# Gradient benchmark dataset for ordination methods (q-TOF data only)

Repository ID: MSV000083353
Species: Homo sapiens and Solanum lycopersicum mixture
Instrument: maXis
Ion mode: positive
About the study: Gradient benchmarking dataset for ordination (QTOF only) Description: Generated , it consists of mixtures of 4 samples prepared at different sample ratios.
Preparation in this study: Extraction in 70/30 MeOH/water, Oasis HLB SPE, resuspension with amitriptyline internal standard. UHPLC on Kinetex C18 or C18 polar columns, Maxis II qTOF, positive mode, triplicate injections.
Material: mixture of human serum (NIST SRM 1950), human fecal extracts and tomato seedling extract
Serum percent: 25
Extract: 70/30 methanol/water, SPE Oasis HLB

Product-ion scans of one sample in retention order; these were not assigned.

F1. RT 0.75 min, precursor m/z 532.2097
m/e          rel_int %
119.0766     2.4
124.0487     2.0
127.0391     2.4
174.0584     2.2
181.0429     2.9
225.0780     2.8
231.0689     7.5
233.0589     3.4
234.0708     2.3
254.9754     2.2
265.0764     5.7
275.0591     4.8
275.0904     17.3
275.8751     2.6
276.0865     2.0
276.1071     2.7
293.0839     4.5
297.1092     9.5
310.0801     2.4
317.1150     2.1
319.0800     4.1
323.0904     2.1
325.1019     2.7
327.0870     4.4
342.1120     6.2
357.1367     4.1
427.1327     4.9
473.1435     100.0
474.1483     31.0
475.1458     4.8
532.2149     6.0

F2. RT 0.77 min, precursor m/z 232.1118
m/e          rel_int %
115.0516     3.3
116.0623     4.4
117.0556     7.2
118.0641     6.1
123.0054     2.3
129.0700     3.0
130.0637     24.4
131.0674     2.5
132.0764     5.0
141.0566     2.4
142.0597     3.1
143.0728     68.1
144.0765     17.0
146.0587     15.8
147.0650     5.2
154.0642     27.8
155.0676     7.4
156.0813     19.1
157.0648     2.7
157.0888     14.3
158.0954     100.0
159.0994     7.8
167.0731     11.5
168.0795     54.8
169.0837     7.3
170.0173     2.6
170.0894     4.5
185.1052     4.1
187.0748     2.8
188.0743     3.1
196.0783     2.4
203.9362     3.7
214.1003     2.6

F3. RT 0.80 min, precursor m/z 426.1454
m/e          rel_int %
149.0583     50.7
150.0990     12.8
193.0754     19.4
198.0848     15.4
218.0779     12.2
240.0740     12.3
242.0810     26.8
252.1100     12.3
254.0820     50.6
254.1916     11.3
255.0802     21.1
259.0883     12.2
260.0925     15.5
261.0900     12.3
267.1595     15.7
272.0917     57.3
273.0961     40.3
285.0980     52.9
286.1192     15.2
302.1045     48.7
303.1060     17.4
305.0989     12.5
313.2030     18.0
339.2268     15.7
377.1248     13.6
390.1312     34.9
391.1304     13.0
408.1440     100.0
409.1409     21.7
424.2081     11.3

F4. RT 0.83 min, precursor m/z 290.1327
m/e          rel_int %
83.0661      2.6
91.0535      2.3
94.0624      2.1
97.0646      1.6
100.0752     1.5
104.9025     1.5
105.0324     32.5
108.0789     3.7
111.0437     1.6
119.0458     1.5
120.0482     1.6
120.0741     2.1
122.0943     3.2
123.0979     2.8
124.1112     2.3
131.0694     2.2
135.0702     1.6
139.0683     1.6
150.0902     14.1
168.1004     100.0
169.1068     3.6
170.1076     1.6
202.1035     1.5
236.8719     2.1
272.1307     5.6

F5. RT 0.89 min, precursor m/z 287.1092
m/e          rel_int %
82.0629      7.7
91.0530      4.9
94.0641      5.9
100.0668     5.4
105.0316     34.5
110.0704     5.9
119.0483     14.2
131.0455     5.0
144.9559     4.6
145.0762     12.1
150.0945     7.5
158.0792     7.4
168.1007     100.0
169.1034     4.6
170.0747     5.9
172.0868     52.0
173.1035     19.8
174.1074     5.0
195.1011     4.5
197.0846     5.1
198.0639     13.8
198.1000     6.5
200.0722     5.5
216.0747     21.1
216.1114     5.5
243.0889     33.4
244.0863     8.4
244.1075     9.8
272.1314     4.8
287.1078     9.1

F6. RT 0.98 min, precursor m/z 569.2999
m/e          rel_int %
167.1069     85.8
201.1189     64.1
303.0518     64.1
490.0137     70.0
567.2352     75.8
567.2961     100.0

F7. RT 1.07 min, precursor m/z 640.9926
m/e          rel_int %
166.0935     6.1
393.9702     13.7
435.9826     6.2
477.9791     6.6
539.9905     9.4
562.0164     7.7
582.0114     11.8
602.0281     100.0
603.0330     9.1
619.9552     6.7
635.9842     6.0
637.9810     5.6
639.3054     5.5

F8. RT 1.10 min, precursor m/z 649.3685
m/e          rel_int %
125.0593     27.9
133.0835     100.0
137.0610     29.8
155.0688     27.3
173.0791     62.5
177.1111     47.0
180.1013     21.0
283.1774     26.0
475.1608     23.2
622.0277     30.9
631.3562     44.5

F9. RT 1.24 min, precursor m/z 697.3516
m/e          rel_int %
145.0014     2.8
213.1222     2.8
540.0275     2.8
602.0226     3.4
622.0328     12.2
623.0317     4.8
697.3618     100.0

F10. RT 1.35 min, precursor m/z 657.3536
m/e          rel_int %
435.1460     56.6
622.0271     100.0

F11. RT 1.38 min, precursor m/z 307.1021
m/e          rel_int %
81.0324      1.7
118.0650     2.0
142.0631     2.7
167.0598     3.6
170.0627     2.0
185.0710     1.4
206.0926     3.4
216.0847     1.5
218.8690     2.1
233.1097     2.3
261.1024     100.0
262.1042     20.4
263.1110     4.1
290.0917     1.4
307.1056     17.0

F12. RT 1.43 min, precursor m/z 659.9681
m/e          rel_int %
339.2164     3.4
499.9888     3.5
602.0226     23.7
622.0279     3.3
657.2413     4.1
657.3665     100.0
658.3621     33.5

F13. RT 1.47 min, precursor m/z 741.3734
m/e          rel_int %
393.9889     31.7
487.1991     38.1
622.0259     100.0

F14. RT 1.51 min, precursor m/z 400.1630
m/e          rel_int %
113.9616     13.3
115.9587     60.4
125.9929     6.2
131.9744     12.1
133.9689     45.6
148.9569     5.8
151.9834     8.3
206.9762     6.5
221.1058     100.0
222.1084     18.2
227.9861     5.9
243.9398     9.6
247.1232     20.8
247.9332     20.9
248.9215     6.2
268.9311     6.7
269.0741     5.8
269.9347     5.3
271.9255     5.3
286.9473     5.2
287.9442     8.8
288.9297     5.1
290.0039     5.5
298.9785     6.8
311.9397     5.9
313.9411     7.6
321.2114     5.1
329.9579     6.3
331.9495     7.0
334.9446     5.6
339.2225     7.2
353.9481     8.3
373.9671     7.2
393.9678     21.9
395.9649     7.8
400.1678     9.2

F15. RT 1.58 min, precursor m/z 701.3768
m/e          rel_int %
115.9628     28.1
134.9657     21.9
181.0547     47.8
339.2267     21.3
602.0205     37.6
622.0216     28.4
644.0102     100.0
698.3637     29.7

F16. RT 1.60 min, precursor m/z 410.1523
m/e          rel_int %
120.0786     4.9
133.9681     9.8
150.0526     6.5
153.0558     5.2
243.0847     8.1
254.0851     14.8
255.0893     9.2
259.0851     12.6
267.0860     8.8
271.0742     5.0
272.0919     41.1
273.0965     12.2
284.0858     10.2
285.1001     49.7
286.0992     16.9
321.2111     7.8
323.1147     5.6
339.2116     20.0
340.2222     10.5
357.2241     4.9
374.1402     31.7
375.1494     11.5
392.1481     100.0
393.1555     7.2
394.1467     6.4

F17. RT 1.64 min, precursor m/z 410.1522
m/e          rel_int %
111.0398     5.3
120.0784     5.5
150.0521     7.0
169.0710     4.2
187.1233     5.6
188.9786     3.9
242.0759     4.9
243.0870     7.0
254.0830     26.5
255.0777     5.4
256.1008     4.8
257.0493     7.3
258.0824     4.0
259.0751     10.5
260.0823     7.9
267.0865     12.6
268.0901     5.5
272.0898     70.6
273.0976     33.7
284.0925     11.8
285.0985     75.7
286.1047     8.3
291.9093     5.0
297.0638     4.3
302.1069     11.8
338.2122     4.1
339.2189     11.9
340.2173     9.3
357.2286     4.9
374.1412     33.8
375.1440     18.2
376.1363     4.5
392.0981     4.9
392.1516     100.0
393.1501     32.1
394.1598     4.7

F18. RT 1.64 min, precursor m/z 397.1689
m/e          rel_int %
102.0527     4.4
113.9601     6.7
115.9563     21.1
118.0633     15.9
125.9901     5.6
130.0638     7.9
133.9700     27.7
134.0942     5.2
144.0775     8.3
151.9745     5.1
156.9805     5.2
164.0714     15.3
165.0868     5.0
182.0448     5.5
190.0854     100.0
191.0901     18.6
207.9599     4.8
217.0985     4.8
246.9180     4.6
247.9357     6.1
248.9204     6.2
266.1090     6.5
268.9824     6.2
271.1088     5.3
290.9265     8.9
296.0946     6.0
307.9601     4.9
311.9509     7.2
339.2236     4.7
351.1687     85.9
352.1735     23.9
353.9498     4.4
355.1887     5.3
373.9557     8.4
375.9568     4.5
393.9726     6.3

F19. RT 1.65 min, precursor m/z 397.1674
m/e          rel_int %
91.0522      2.3
92.9437      1.9
115.9574     6.2
117.0671     3.0
118.0631     14.7
119.0649     3.3
130.0642     5.3
131.0704     3.4
132.0763     1.8
133.9698     5.1
144.0803     8.4
146.0966     3.2
151.9782     1.5
162.0934     2.2
163.0945     1.9
164.0682     12.5
167.0199     1.4
181.0552     1.5
182.0506     1.9
190.0854     100.0
191.0865     8.7
221.1047     4.5
229.9279     1.5
235.1066     3.3
247.1101     1.8
247.9296     2.6
273.1140     1.8
274.9341     1.4
329.9599     1.5
331.9544     1.7
339.2193     1.8
351.1700     93.0
352.1748     12.9
353.1833     2.5
353.9624     2.6
393.9781     1.7

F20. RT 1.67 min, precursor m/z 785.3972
m/e          rel_int %
133.0516     100.0

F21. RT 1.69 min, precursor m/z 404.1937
m/e          rel_int %
99.0400      43.0
106.0446     19.8
117.9605     57.0
118.9520     20.5
118.9646     29.6
120.0810     22.0
133.9724     30.8
150.9557     21.8
151.0429     24.2
155.0741     26.2
162.0266     20.3
173.0666     34.0
193.0705     100.0
245.1240     18.8
251.0720     22.3
261.1005     59.9
262.1121     18.8
287.9518     20.5
289.1030     33.5
309.9334     19.6
318.9982     19.8
335.0927     21.5
337.2101     48.2
338.1286     56.2
339.2207     72.1
353.9493     21.0
355.2065     23.7
389.1578     26.2
391.1931     19.1
393.2227     21.5

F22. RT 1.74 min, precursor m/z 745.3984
m/e          rel_int %
153.1021     70.0
331.0556     80.0
383.9388     75.4
463.2456     76.4
539.9960     75.4
602.0172     95.4
705.9833     100.0
743.4057     74.5

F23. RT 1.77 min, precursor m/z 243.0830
m/e          rel_int %
103.0543     10.6
104.0470     2.8
130.0621     3.6
140.1004     2.8
145.0740     29.0
153.0351     3.5
157.0697     6.1
170.0694     20.5
172.0868     100.0
173.0904     17.3
190.0996     3.2
197.0820     5.3
198.0659     72.1
199.0673     11.1
200.0801     12.1
216.0757     64.7
217.0524     4.0
217.0791     12.2
218.0973     2.7
243.0864     37.1

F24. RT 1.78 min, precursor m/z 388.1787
m/e          rel_int %
91.0568      2.7
95.0596      4.7
105.0696     4.6
112.0880     7.2
117.0747     4.1
133.0631     60.8
134.0641     3.3
137.0615     6.9
151.0342     7.8
152.9775     2.4
163.0501     2.8
163.0748     3.3
165.0565     3.2
173.0611     5.4
179.0709     5.9
191.0700     100.0
192.0730     20.3
196.0927     3.0
204.0666     3.8
209.0772     2.5
215.0856     3.0
216.0614     3.7
229.0946     4.1
233.0929     9.2
269.0831     3.5
287.1058     2.4
304.1136     2.3
311.1322     4.8
312.1438     2.4
324.1608     2.4
328.1599     2.4
344.0042     2.5
353.1488     11.4
354.1567     3.4
370.1774     4.8
371.1614     10.2

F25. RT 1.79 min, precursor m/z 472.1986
m/e          rel_int %
84.0462      3.1
110.0707     4.3
177.0986     3.4
178.0972     35.1
179.1068     5.7
180.1016     4.5
184.1048     8.8
196.1073     100.0
197.1116     6.5
213.1206     2.9
282.9909     3.3
337.2019     5.6

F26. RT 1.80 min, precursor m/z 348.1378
m/e          rel_int %
88.0977      2.7
107.0485     36.6
108.0528     6.2
136.0607     100.0
137.0628     5.3
148.0685     2.8
157.1303     3.0
224.1122     2.8
240.0824     5.3
242.1055     17.5
243.0860     2.8
313.2172     3.0

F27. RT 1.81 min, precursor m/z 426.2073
m/e          rel_int %
84.0798      21.8
133.0504     31.8
133.0856     20.8
134.0592     22.9
161.9839     22.4
171.1163     21.3
185.0447     22.4
249.0995     33.2
271.1946     22.1
305.1597     31.5
313.2022     23.2
338.2051     22.6
374.2590     23.7
375.1975     27.8
426.2128     100.0

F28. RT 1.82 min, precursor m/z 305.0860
m/e          rel_int %
135.0630     9.2
143.0885     5.0
168.0329     5.5
214.0703     5.0
215.9035     5.9
229.1272     7.5
232.0722     6.0
243.0899     6.0
243.1144     4.8
259.0869     100.0
260.0883     32.9
261.0916     5.7
264.1379     6.0
277.0931     27.3
278.0968     9.5

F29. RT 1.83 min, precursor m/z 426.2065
m/e          rel_int %
129.0644     19.2
131.9861     19.7
133.0824     23.4
178.9546     20.4
202.0999     32.1
253.1064     22.3
285.1729     19.9
305.1336     18.5
305.1615     25.8
317.1842     19.0
333.1357     19.7
347.1751     21.1
351.1595     22.9
375.1956     19.7
391.2022     22.9
409.1041     21.8
419.2261     20.8
423.2112     22.7
426.2105     100.0

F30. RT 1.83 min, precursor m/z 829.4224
m/e          rel_int %
115.0402     88.7
169.1322     77.4
202.1138     80.2
549.1017     76.4
644.0098     100.0
747.0091     95.3

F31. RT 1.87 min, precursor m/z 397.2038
m/e          rel_int %
101.9880     2.1
107.0479     2.2
115.9591     11.9
120.0830     3.8
126.0891     6.4
131.9715     2.5
133.9675     12.8
150.0884     5.9
151.9781     3.2
196.1167     3.7
197.0857     2.8
198.0931     8.6
199.0891     5.4
202.1059     2.3
212.1041     11.2
213.1116     7.2
215.0733     2.6
231.9107     2.2
243.1263     2.9
243.9324     2.4
248.9093     2.5
257.1071     2.7
258.1547     2.1
272.1262     100.0
273.0267     2.9
273.1294     18.1
274.1323     3.8
292.9218     2.4
331.9485     3.3
335.1567     2.9
351.1661     2.7
351.9586     2.6
355.2056     4.7
373.9708     2.6
378.0803     2.3
393.9773     3.0

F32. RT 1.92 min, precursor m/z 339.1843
m/e          rel_int %
98.0903      1.8
107.0482     1.9
118.9396     1.5
121.1016     1.7
124.0737     2.1
136.0753     83.3
137.0787     5.2
138.0804     1.9
138.0958     1.8
140.0739     1.6
148.0816     1.9
149.1100     1.8
164.0690     100.0
165.0750     9.6
182.0782     16.2
187.0807     1.6
191.1503     1.6
196.1133     2.4
197.0697     2.8
216.1063     1.8
236.8741     1.5
313.2025     2.0

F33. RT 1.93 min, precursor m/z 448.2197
m/e          rel_int %
89.0601      34.4
100.0521     16.4
133.0623     31.5
156.0707     17.8
165.1126     19.3
167.0472     21.9
180.1069     19.5
185.0788     21.9
189.0534     18.2
215.0214     16.8
217.1379     18.0
223.0837     17.0
241.0893     16.1
256.8712     16.4
287.1481     30.2
291.0722     16.1
291.1656     16.4
293.1150     18.0
301.1166     19.3
375.2019     33.3
387.1093     18.4
391.1914     35.6
393.2034     31.7
405.1258     17.2
431.3433     23.0
435.2230     32.7
445.7167     28.6
448.2242     100.0

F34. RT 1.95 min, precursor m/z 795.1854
m/e          rel_int %
110.0684     48.6
155.0796     18.4
181.1096     9.3
209.1012     6.9
213.0858     10.9
234.1192     6.0
236.0679     6.1
253.0943     8.0
263.1371     100.0
264.1427     25.2
273.1376     6.3
283.1393     7.1
310.1446     20.3
311.1376     20.5
367.1626     6.5
372.1541     5.9
381.2119     8.8
382.1778     10.7
393.1876     5.8
421.1759     11.1
443.2079     6.5
464.2149     11.1
492.2323     6.3
528.7404     5.9
577.2697     7.6
577.7887     6.4
602.0279     9.2
627.3004     7.0
656.2838     7.1
695.2917     6.6
705.3264     5.9
711.9337     15.6
713.9242     6.6
729.9439     10.4
731.9386     8.2
764.3390     6.8

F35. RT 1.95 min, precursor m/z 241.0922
m/e          rel_int %
153.0565     8.1
154.0619     38.5
168.0560     7.7
181.0744     84.3
182.0776     13.3
199.0860     100.0
200.0892     28.3
216.0770     7.9
227.0750     5.5

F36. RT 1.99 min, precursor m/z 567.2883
m/e          rel_int %
87.0412      32.7
97.0144      21.7
111.0383     17.9
119.0824     26.0
121.0994     22.6
133.0850     26.5
133.0992     23.9
135.0806     24.5
147.1175     25.0
155.0687     43.9
161.1342     76.1
165.0797     27.1
173.0746     23.2
199.0959     24.3
217.1024     39.4
251.0759     26.2
261.1259     36.1
277.1062     26.2
305.1598     45.4
321.1147     21.9
349.1785     48.6
365.1342     29.3
367.1216     18.5
393.2072     76.3
437.2318     47.7
457.2048     29.5
512.2371     25.8
527.2485     20.2
527.7565     19.4
535.7614     31.6
536.2569     37.8
542.2595     19.4
564.2915     100.0
564.7927     58.9
565.2448     17.9
565.2887     45.6

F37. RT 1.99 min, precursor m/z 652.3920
m/e          rel_int %
85.0464      4.2
110.0713     4.8
147.1169     4.2
159.0846     4.9
161.1329     9.8
164.1092     7.0
179.0928     5.5
180.1024     7.2
200.1341     4.2
215.1790     5.7
225.1125     4.1
255.2102     30.7
256.2114     8.5
271.1657     3.9
273.2223     4.2
339.2298     4.1
343.1557     4.6
389.1840     5.7
418.2704     4.1
435.2738     21.3
439.1459     3.9
545.3481     24.4
546.3659     5.5
571.9025     4.9
574.3721     28.4
575.3861     5.8
592.3857     100.0
593.3911     34.9
594.3828     12.4
601.7689     4.0
634.3962     14.7
635.4153     6.1

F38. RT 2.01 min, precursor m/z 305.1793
m/e          rel_int %
91.0505      3.2
95.0832      6.6
106.0643     2.3
108.0789     8.4
110.0918     5.2
120.0803     13.0
121.0895     5.6
123.0701     3.7
124.0736     13.0
130.0651     2.4
134.0953     2.8
138.0911     15.1
139.0906     5.3
162.0929     11.4
164.0681     2.5
166.0827     9.4
166.9467     2.7
180.0999     100.0
181.1100     14.8
182.1066     4.0
187.1187     2.7
187.1332     4.2
217.1258     2.7
221.0356     2.5
231.1280     3.5
244.1087     6.4
245.1637     25.5
246.1373     3.6
246.1676     5.0
246.8933     2.4
259.0878     5.6
259.1216     2.6

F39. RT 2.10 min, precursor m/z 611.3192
m/e          rel_int %
89.0572      4.6
133.0885     5.8
137.0605     4.0
142.0849     3.2
166.0861     9.6
177.1147     5.4
180.1033     5.6
217.1064     3.5
233.0669     3.7
261.1277     9.7
287.1515     4.4
305.1577     10.0
321.1310     3.3
343.1617     3.4
344.1732     4.2
345.1808     80.9
346.1847     20.9
347.1786     4.0
349.1865     9.5
393.2085     9.9
437.2320     7.8
470.2121     5.1
470.2637     100.0
471.2680     27.2
481.2527     10.2
482.2826     3.0
486.2613     59.7
487.2608     22.0
525.2795     6.0
526.2763     3.2
565.2652     4.4
593.3298     4.3
608.3140     12.0
608.3814     3.2
608.8113     11.7
609.3154     8.4

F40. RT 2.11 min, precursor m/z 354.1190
m/e          rel_int %
91.0517      1.5
136.0717     2.9
137.0836     1.1
143.0832     1.1
159.0233     1.0
183.0269     2.8
195.0522     1.3
196.0964     17.3
197.1016     3.1
209.0293     4.7
210.0359     100.0
211.0376     11.3
212.0345     5.4
219.0933     1.2
220.0864     1.0
221.1070     42.2
222.1119     5.4
226.0652     1.1
227.0639     3.0
229.0457     1.1
247.1220     7.7
248.1216     1.5
250.0892     1.0
251.0642     1.1
253.0788     66.6
254.0831     12.0
255.0794     2.9
264.0681     1.1
279.0931     21.7
280.0957     2.0
